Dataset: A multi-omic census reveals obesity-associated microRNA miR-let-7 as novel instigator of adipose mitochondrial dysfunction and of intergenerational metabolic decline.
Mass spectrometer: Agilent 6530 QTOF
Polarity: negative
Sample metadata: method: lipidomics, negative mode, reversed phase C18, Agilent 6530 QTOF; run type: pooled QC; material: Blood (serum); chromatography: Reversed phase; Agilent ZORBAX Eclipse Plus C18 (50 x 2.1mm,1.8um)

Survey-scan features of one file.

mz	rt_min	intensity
1629.105	1.86	1.2e3
221.019	1.87	2.5e3
642.398	1.87	2.3e3
340.123	1.87	2.2e3
1269.747	1.87	2.1e3
154.999	1.87	2.1e3
171.131	1.87	1.4e3
223.131	1.87	1.3e3
358.293	1.88	3.4e3
1187.745	1.88	3.3e3
301.002	1.88	2.9e3
612.384	1.88	2.0e3
195.082	1.88	2.0e3
637.355	1.88	1.5e3
640.337	1.88	1.3e3
389.280	1.89	2.5e3
101.001	1.89	2.2e3
762.352	1.89	1.5e3
904.371	1.89	2.2e3
415.303	1.89	2.0e3
501.257	1.89	1.2e3
828.386	1.90	2.9e3
822.369	1.90	2.8e3
333.202	1.90	2.2e3
173.998	1.90	1.3e3
202.033	1.90	1.2e3
461.289	1.92	2.3e3
225.184	1.92	1.3e3
497.290	1.93	1.4e3
352.211	1.93	1.1e3
345.070	1.93	1.1e3
643.389	1.94	2.0e3
203.028	1.94	1.4e3
225.003	1.94	2.9e3
306.027	1.94	1.6e3
511.360	1.94	1.3e3
437.288	1.96	2.2e3
720.410	1.96	1.3e3
422.136	1.97	1.6e3
381.211	1.97	1.2e3
299.200	1.99	1.9e3
255.009	1.99	1.5e3
401.133	2.00	1.8e3
241.215	2.00	1.7e3
219.002	2.02	1.4e3
241.214	2.03	1.9e3
376.098	2.03	1.8e3
337.222	2.03	1.1e3
421.258	2.04	1.2e3
373.011	2.04	1.4e3
150.997	2.05	1.7e3
430.155	2.06	1.3e3
217.120	2.07	2.1e3
423.144	2.07	1.6e3
353.201	2.08	1.9e3
421.254	2.08	1.2e3
96.968	2.08	1.1e3
571.111	2.08	1.1e3
417.031	2.08	1.1e3
239.198	2.09	2.2e3
500.172	2.09	1.3e3
202.030	2.09	1.1e3
155.002	2.09	2.1e3
543.297	2.10	1.3e3
363.174	2.11	1.8e3
467.194	2.12	2.1e3
555.213	2.12	1.9e3
339.209	2.12	1.5e3
358.994	2.12	1.3e3
311.166	2.12	1.2e3
385.188	2.13	2.7e3
549.196	2.13	1.5e3
631.199	2.13	1.4e3
599.359	2.13	1.4e3
209.002	2.13	1.3e3
283.033	2.13	1.3e3
392.208	2.13	2.1e3
312.177	2.13	1.5e3
325.180	2.13	1.3e3
171.096	2.14	1.5e3
292.026	2.14	1.2e3
463.290	2.14	1.2e3
187.095	2.15	1.4e3
203.022	2.15	1.2e3
253.136	2.16	1.1e3
154.998	2.17	1.8e3
221.019	2.17	1.6e3
384.309	2.18	2.8e3
158.936	2.18	1.9e3
653.399	2.18	1.1e3
61.987	2.21	3.1e3
132.865	2.22	1.6e3
223.140	2.22	1.3e3
283.030	2.23	1.6e3
197.961	2.23	2.3e3
225.001	2.23	2.0e3
113.070	2.24	3.0e3
703.002	2.24	1.4e3
134.863	2.25	1.7e3
299.257	2.26	2.2e3
373.010	2.26	1.3e3
381.244	2.26	1.3e3
241.217	2.26	1.1e3
174.000	2.28	2.6e3
390.289	2.28	1.5e3
500.172	2.28	1.2e3
413.192	2.29	1.4e3
233.024	2.30	1.5e3
523.226	2.31	1.8e3
195.083	2.31	1.8e3
401.133	2.31	1.7e3
435.202	2.31	1.1e3
441.228	2.33	3.3e3
300.008	2.33	1.6e3
217.121	2.33	2.0e3
240.973	2.34	1.1e3
309.177	2.35	3.1e3
233.027	2.35	1.8e3
195.081	2.35	1.4e3
555.331	2.35	1.3e3
113.070	2.36	2.8e3
159.975	2.36	2.2e3
555.338	2.36	1.2e3
265.211	2.37	1.5e3
585.347	2.37	1.1e3
195.990	2.37	1.1e3
383.218	2.37	1.9e3
597.394	2.37	1.8e3
241.217	2.37	1.8e3
146.969	2.37	1.3e3
372.309	2.37	1.3e3
202.030	2.37	1.2e3
158.937	2.38	1.7e3
239.064	2.38	1.2e3
221.012	2.39	1.4e3
358.998	2.40	1.2e3
233.027	2.42	1.3e3
266.149	2.42	1.1e3
349.203	2.42	1.6e3
403.203	2.43	1.8e3
821.222	2.43	1.3e3
745.232	2.43	1.1e3
775.431	2.44	2.3e3
639.400	2.44	2.2e3
663.230	2.44	1.9e3
739.217	2.44	1.8e3
1174.221	2.44	1.6e3
395.237	2.44	1.4e3
594.345	2.44	1.3e3
187.095	2.44	1.2e3
283.036	2.44	1.1e3
351.195	2.45	3.3e3
311.172	2.45	2.5e3
741.508	2.45	2.4e3
851.419	2.45	1.8e3
339.194	2.45	1.7e3
349.211	2.45	1.6e3
430.156	2.45	1.2e3
515.201	2.45	1.2e3
601.278	2.46	2.4e3
321.203	2.46	2.3e3
471.193	2.46	2.2e3
687.411	2.46	2.0e3
433.198	2.46	1.6e3
325.205	2.46	1.6e3
352.205	2.46	1.4e3
477.239	2.46	1.2e3
282.250	2.46	1.2e3
805.625	2.46	1.2e3
651.201	2.46	1.1e3
657.213	2.47	3.4e3
365.230	2.47	3.4e3
523.258	2.47	2.0e3
742.508	2.47	1.5e3
733.200	2.47	1.2e3
823.513	2.47	1.2e3
533.292	2.47	1.2e3
563.284	2.47	1.2e3
392.260	2.47	1.1e3
171.132	2.47	1.1e3
629.310	2.47	3.3e3
171.100	2.47	1.9e3
769.416	2.47	1.8e3
711.314	2.47	1.5e3
953.596	2.47	1.4e3
352.210	2.47	1.2e3
577.316	2.48	2.9e3
578.327	2.48	1.5e3
223.141	2.48	1.2e3
393.255	2.48	1.2e3
391.257	2.49	3.3e3
482.150	2.49	1.1e3
155.002	2.50	1.6e3
358.993	2.50	1.3e3
219.002	2.50	1.3e3
253.029	2.50	1.1e3
96.966	2.51	1.1e3
655.418	2.52	2.5e3
464.311	2.52	1.9e3
475.206	2.52	1.5e3
